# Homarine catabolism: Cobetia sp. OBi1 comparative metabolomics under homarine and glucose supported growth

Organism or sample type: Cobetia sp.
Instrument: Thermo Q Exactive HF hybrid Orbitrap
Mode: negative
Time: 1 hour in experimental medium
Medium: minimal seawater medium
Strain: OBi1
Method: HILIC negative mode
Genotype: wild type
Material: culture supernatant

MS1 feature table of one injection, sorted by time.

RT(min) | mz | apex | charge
0.29 | 101.035 | 6.8e4 | -
0.29 | 273.884 | 6.5e4 | -
0.32 | 171.067 | 2.5e5 | -
0.32 | 235.954 | 2.3e5 | -
0.32 | 139.937 | 1.3e5 | -
0.32 | 115.039 | 1.1e5 | -
0.32 | 249.971 | 9.6e4 | -
0.32 | 123.008 | 6.5e4 | -
0.34 | 61.017 | 1.1e5 | -
0.34 | 118.926 | 7.6e4 | -
0.35 | 212.132 | 9.5e4 | -
0.35 | 265.158 | 9.1e4 | -
0.35 | 158.016 | 8.5e4 | -
0.37 | 61.036 | 6.3e4 | -
0.39 | 149.060 | 6.9e4 | -
0.40 | 61.027 | 7.4e4 | -
0.43 | 187.062 | 8.5e4 | -
0.45 | 96.976 | 4.1e5 | -
0.45 | 117.018 | 2.5e5 | -
0.45 | 340.204 | 9.5e4 | -
0.45 | 248.582 | 8.3e4 | -
0.45 | 137.035 | 7.3e4 | -
0.45 | 111.008 | 6.1e4 | -
0.46 | 89.023 | 1.2e5 | -
0.46 | 257.240 | 6.7e4 | -
0.46 | 139.975 | 5.8e4 | -
0.48 | 272.884 | 2.1e5 | -
0.48 | 227.666 | 8.4e4 | -
0.49 | 164.035 | 6.6e4 | -
0.52 | 131.036 | 1.6e5 | -
0.52 | 61.027 | 8.3e4 | -
0.52 | 93.008 | 6.6e4 | -
0.54 | 227.659 | 9.7e4 | -
0.54 | 229.062 | 5.3e4 | -
0.56 | 212.132 | 7.8e4 | -
0.56 | 474.287 | 6.3e4 | -
0.56 | 336.899 | 5.6e4 | -
0.57 | 249.977 | 3.0e5 | -
0.57 | 127.014 | 5.7e4 | -
0.59 | 113.024 | 8.0e4 | -
0.59 | 79.956 | 5.2e4 | -
0.62 | 195.906 | 1.2e5 | -
0.62 | 149.060 | 6.2e4 | -
0.63 | 146.024 | 9.4e4 | -
0.65 | 227.202 | 1.9e5 | -
0.66 | 92.024 | 3.8e5 | -
0.66 | 145.051 | 3.5e5 | -
0.66 | 66.009 | 2.9e5 | -
0.66 | 110.035 | 2.6e5 | -
0.66 | 108.019 | 1.1e5 | -
0.66 | 227.652 | 7.4e4 | -
0.68 | 136.948 | 9.6e4 | -
0.68 | 93.017 | 7.0e4 | -
0.68 | 236.125 | 5.3e4 | -
0.70 | 141.001 | 2.3e5 | -
0.70 | 239.095 | 8.2e4 | -
0.70 | 84.044 | 6.0e4 | -
0.71 | 61.017 | 7.2e4 | -
0.71 | 298.157 | 6.1e4 | -
0.73 | 299.093 | 7.1e4 | -
0.74 | 208.934 | 5.2e4 | -
0.76 | 85.028 | 2.8e5 | -
0.76 | 143.071 | 5.2e4 | -
0.77 | 259.074 | 3.3e5 | -
0.79 | 167.057 | 1.2e5 | -
0.80 | 147.067 | 4.3e5 | -
0.80 | 159.067 | 4.1e5 | -
0.80 | 163.062 | 3.6e5 | -
0.80 | 186.078 | 3.5e5 | -
0.80 | 148.051 | 3.3e5 | -
0.80 | 150.067 | 3.1e5 | -
0.80 | 146.072 | 2.7e5 | -
0.80 | 162.067 | 2.3e5 | -
0.80 | 175.062 | 2.2e5 | -
0.80 | 144.056 | 2.1e5 | -
0.80 | 177.078 | 2.1e5 | -
0.80 | 173.083 | 2.1e5 | -
0.80 | 135.067 | 1.9e5 | -
0.80 | 198.078 | 1.8e5 | -
0.80 | 189.078 | 1.7e5 | -
0.80 | 202.074 | 1.7e5 | -
0.80 | 187.062 | 1.3e5 | -
0.80 | 161.046 | 1.0e5 | -
0.80 | 227.646 | 9.5e4 | -
0.80 | 240.091 | 7.0e4 | -
0.80 | 101.035 | 6.0e4 | -
0.80 | 119.024 | 5.8e4 | -
0.80 | 110.043 | 5.4e4 | -
0.83 | 336.899 | 6.7e4 | -
0.83 | 241.218 | 5.4e4 | -
0.85 | 294.180 | 5.5e4 | -
0.87 | 238.128 | 8.9e4 | -
0.87 | 275.048 | 7.8e4 | -
0.88 | 138.067 | 1.8e5 | -
0.88 | 326.189 | 1.2e5 | -
0.88 | 227.641 | 9.8e4 | -
0.88 | 165.078 | 7.8e4 | -
0.88 | 283.630 | 6.6e4 | -
0.88 | 157.087 | 5.5e4 | -
0.90 | 92.024 | 4.4e5 | -
0.90 | 68.013 | 3.0e5 | -
0.90 | 136.051 | 2.8e5 | -
0.90 | 99.019 | 1.4e5 | -
0.90 | 269.249 | 6.9e4 | -
0.90 | 152.046 | 5.2e4 | -
0.91 | 215.083 | 6.3e4 | -
0.91 | 172.007 | 5.3e4 | -
0.94 | 63.991 | 6.9e4 | -
0.96 | 135.035 | 5.4e4 | -
0.97 | 227.635 | 7.2e4 | -
0.99 | 337.332 | 9.8e4 | -
0.99 | 149.060 | 7.2e4 | -
1.00 | 208.934 | 7.1e4 | -
1.00 | 114.935 | 6.9e4 | -
1.02 | 102.055 | 1.6e5 | -
1.02 | 312.173 | 1.2e5 | -
1.02 | 275.048 | 8.4e4 | -
1.04 | 95.024 | 4.5e5 | -
1.04 | 107.024 | 4.2e5 | -
1.04 | 138.067 | 4.0e5 | -
1.04 | 96.056 | 3.8e5 | -
1.04 | 177.078 | 3.6e5 | -
1.04 | 108.056 | 3.5e5 | -
1.04 | 65.997 | 3.4e5 | -
1.04 | 67.029 | 3.4e5 | -
1.04 | 173.083 | 3.3e5 | -
1.04 | 97.040 | 3.2e5 | -
1.04 | 121.040 | 3.1e5 | -
1.04 | 144.056 | 2.9e5 | -
1.04 | 146.072 | 2.8e5 | -
1.04 | 162.067 | 2.8e5 | -
1.04 | 189.078 | 2.4e5 | -
1.04 | 84.044 | 1.3e5 | -
1.04 | 127.050 | 1.0e5 | -
1.04 | 200.083 | 7.1e4 | -
1.04 | 413.055 | 6.7e4 | -
1.07 | 340.204 | 7.5e4 | -
1.10 | 164.035 | 6.8e4 | -
1.10 | 61.036 | 6.0e4 | -
1.10 | 133.991 | 5.7e4 | -
1.10 | 185.010 | 5.2e4 | -
1.11 | 61.002 | 1.3e5 | -
1.11 | 292.193 | 9.7e4 | -
1.11 | 250.145 | 6.0e4 | -
1.16 | 248.582 | 8.7e4 | -
1.17 | 96.984 | 1.6e5 | -
1.17 | 227.629 | 7.5e4 | -
1.19 | 475.191 | 1.3e5 | -
1.19 | 170.996 | 5.8e4 | -
1.22 | 411.058 | 4.2e5 | -
1.22 | 313.932 | 1.5e5 | -
1.22 | 239.095 | 7.3e4 | -
1.22 | 212.133 | 6.7e4 | -
1.24 | 173.957 | 1.2e5 | -
1.24 | 169.098 | 9.6e4 | -
1.24 | 227.625 | 8.6e4 | -
1.25 | 497.174 | 1.3e5 | -
1.25 | 232.925 | 1.2e5 | -
1.25 | 95.975 | 1.2e5 | -
1.25 | 489.035 | 1.0e5 | -
1.25 | 93.008 | 8.5e4 | -
1.25 | 111.937 | 8.1e4 | -
1.25 | 241.218 | 6.6e4 | -
1.25 | 238.089 | 6.1e4 | -
1.25 | 294.180 | 6.0e4 | -
1.25 | 240.091 | 5.8e4 | -
1.28 | 81.045 | 4.0e5 | -
1.28 | 82.029 | 3.8e5 | -
1.28 | 163.062 | 3.5e5 | -
1.28 | 136.051 | 3.4e5 | -
1.28 | 111.055 | 3.1e5 | -
1.28 | 121.051 | 3.1e5 | -
1.28 | 123.056 | 3.1e5 | -
1.28 | 110.035 | 2.9e5 | -
1.28 | 138.067 | 2.5e5 | -
1.28 | 159.067 | 2.1e5 | -
1.28 | 122.035 | 2.0e5 | -
1.28 | 135.067 | 9.5e4 | -
1.28 | 310.903 | 6.6e4 | -
1.28 | 188.093 | 6.1e4 | -
1.30 | 154.947 | 3.5e5 | -
1.30 | 61.001 | 2.4e5 | -
1.30 | 94.029 | 9.2e4 | -
1.30 | 194.940 | 8.2e4 | -
1.31 | 100.003 | 6.4e4 | -
1.33 | 174.954 | 8.4e4 | -
1.33 | 241.073 | 5.9e4 | -
1.34 | 82.029 | 3.1e5 | -
1.34 | 68.013 | 2.8e5 | -
1.34 | 111.055 | 2.3e5 | -
1.34 | 65.997 | 2.1e5 | -
1.34 | 95.024 | 1.8e5 | -
1.34 | 239.097 | 7.5e4 | -
1.34 | 227.058 | 5.9e4 | -
1.36 | 145.051 | 3.4e5 | -
1.36 | 148.051 | 2.5e5 | -
1.36 | 136.051 | 2.5e5 | -
1.36 | 133.051 | 2.3e5 | -
1.36 | 131.036 | 2.1e5 | -
1.36 | 147.067 | 1.9e5 | -
